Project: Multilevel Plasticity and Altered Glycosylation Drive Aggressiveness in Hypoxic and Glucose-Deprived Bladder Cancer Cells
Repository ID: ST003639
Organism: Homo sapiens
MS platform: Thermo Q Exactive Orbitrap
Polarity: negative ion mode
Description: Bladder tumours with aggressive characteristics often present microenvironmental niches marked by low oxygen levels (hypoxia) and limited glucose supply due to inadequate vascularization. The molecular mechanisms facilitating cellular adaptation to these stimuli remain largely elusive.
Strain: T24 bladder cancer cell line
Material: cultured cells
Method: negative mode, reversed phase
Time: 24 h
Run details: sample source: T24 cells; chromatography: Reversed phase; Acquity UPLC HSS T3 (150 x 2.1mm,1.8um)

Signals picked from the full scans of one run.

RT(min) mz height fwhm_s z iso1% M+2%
5.67 372.9894 6.8e4 25 - - -
5.67 408.8244 6.1e4 8 - - -
5.67 376.8526 5.3e4 9 - - -
5.69 238.9161 2.2e5 290 - - -
5.69 94.9940 1.3e5 7 - - -
5.69 150.9150 8.0e4 63 - - -
5.69 311.8712 7.4e4 5 - - -
5.69 264.8745 6.8e4 22 - - -
5.69 438.8227 6.7e4 17 - - -
5.72 214.8963 1.4e5 18 - - -
5.72 192.9496 8.6e4 185 - - -
5.72 322.8921 8.4e4 79 - - -
5.72 329.8457 7.9e4 63 - - -
5.72 267.8986 7.6e4 17 - - -
5.72 114.9333 7.2e4 16 - - -
5.72 464.8232 6.7e4 14 - - -
5.74 187.1339 5.7e5 9 - - -
5.74 130.9830 2.9e5 377 - - -
5.74 360.8414 9.4e4 63 - - -
5.74 148.9424 5.8e4 22 - - -
5.76 214.8623 1.7e5 22 - - -
5.76 308.8994 1.3e5 111 - - -
5.76 214.8905 1.1e5 11 - - -
5.76 396.7900 9.3e4 49 - - -
5.76 175.8733 9.1e4 91 - - -
5.76 308.8864 7.7e4 16 - - -
5.76 224.8902 6.2e4 11 - - -
5.76 328.8369 5.6e4 7 - - -
5.76 344.8638 5.2e4 13 - - -
5.78 232.9251 1.9e5 368 - - -
5.78 215.1655 1.6e5 9 - - -
5.78 456.7893 1.2e5 63 - - -
5.78 387.8602 1.2e5 112 - - -
5.78 534.8064 7.8e4 32 - - -
5.78 369.8427 7.5e4 32 - - -
5.80 251.1660 2.3e5 12 - - -
5.80 318.9074 8.7e4 20 - - -
5.83 175.9592 5.5e5 387 - - -
5.83 273.0667 3.2e5 9 - - -
5.83 289.0391 2.9e5 8 - - -
5.83 174.9699 2.3e5 7 - - -
5.83 159.8863 2.3e5 130 - - -
5.83 187.8769 1.8e5 25 - - -
5.83 418.9973 1.5e5 8 - - -
5.83 146.9479 1.0e5 32 - - -
5.83 403.0254 9.2e4 5 - - -
5.83 225.1500 7.1e4 8 - - -
5.83 144.1106 6.7e4 14 - - -
5.83 159.0659 6.1e4 25 - - -
5.85 257.9018 5.6e5 303 - - -
5.85 101.9509 2.7e5 364 - - -
5.85 175.9514 7.2e4 9 - - -
5.85 157.8627 5.4e4 7 - - -
5.87 214.8911 1.1e5 20 - - -
5.87 155.0264 1.1e5 364 - - -
5.87 316.8703 7.2e4 36 - - -
5.87 310.9031 6.9e4 59 - - -
5.89 114.9878 2.3e5 371 - - -
5.89 213.1498 1.0e5 43 - - -
5.89 279.1610 8.9e4 9 - - -
5.89 311.8770 6.6e4 17 - - -
5.89 103.0391 6.6e4 29 - - -
5.89 101.9240 6.1e4 29 - - -
5.91 118.9655 1.1e5 371 - - -
5.91 190.9131 9.6e4 33 - - -
5.91 129.0186 6.4e4 7 - - -
5.91 186.8734 6.1e4 20 - - -
5.94 241.1451 3.2e5 13 - - -
5.94 324.8648 1.5e5 62 - - -
5.94 292.8914 1.2e5 71 - - -
5.94 467.8359 1.1e5 61 - - -
5.94 438.8580 9.3e4 59 - - -
5.94 274.8922 9.0e4 119 - - -
5.94 518.8334 8.8e4 55 - - -
5.94 308.9080 8.2e4 45 - - -
5.94 254.9421 7.1e4 55 - - -
5.94 296.8312 7.0e4 24 - - -
5.94 242.9161 6.8e4 20 - - -
5.94 224.8895 6.7e4 12 - - -
5.94 216.8590 5.7e4 12 - - -
5.94 160.8297 5.5e4 9 - - -
5.96 220.8964 3.0e5 198 - - -
5.96 174.9704 2.3e5 9 - - -
5.96 342.1019 2.1e5 7 - - -
5.96 242.1766 1.7e5 8 - - -
5.96 309.1719 1.6e5 7 - - -
5.96 532.3624 1.5e5 7 - - -
5.96 174.9637 1.3e5 100 - - -
5.96 378.8463 8.0e4 61 - - -
5.96 142.8680 6.8e4 9 - - -
5.96 171.8883 6.2e4 46 - - -
5.98 313.2145 3.0e5 7 - - -
5.98 201.1497 1.0e5 19 - - -
6.00 214.8968 1.9e5 17 - - -
6.00 189.8714 1.3e5 41 - - -
6.00 190.9431 1.0e5 21 - - -
6.00 278.9084 9.5e4 52 - - -
6.00 222.8995 8.9e4 125 - - -
6.00 498.2860 8.7e4 8 - - -
6.00 236.1059 7.9e4 5 - - -
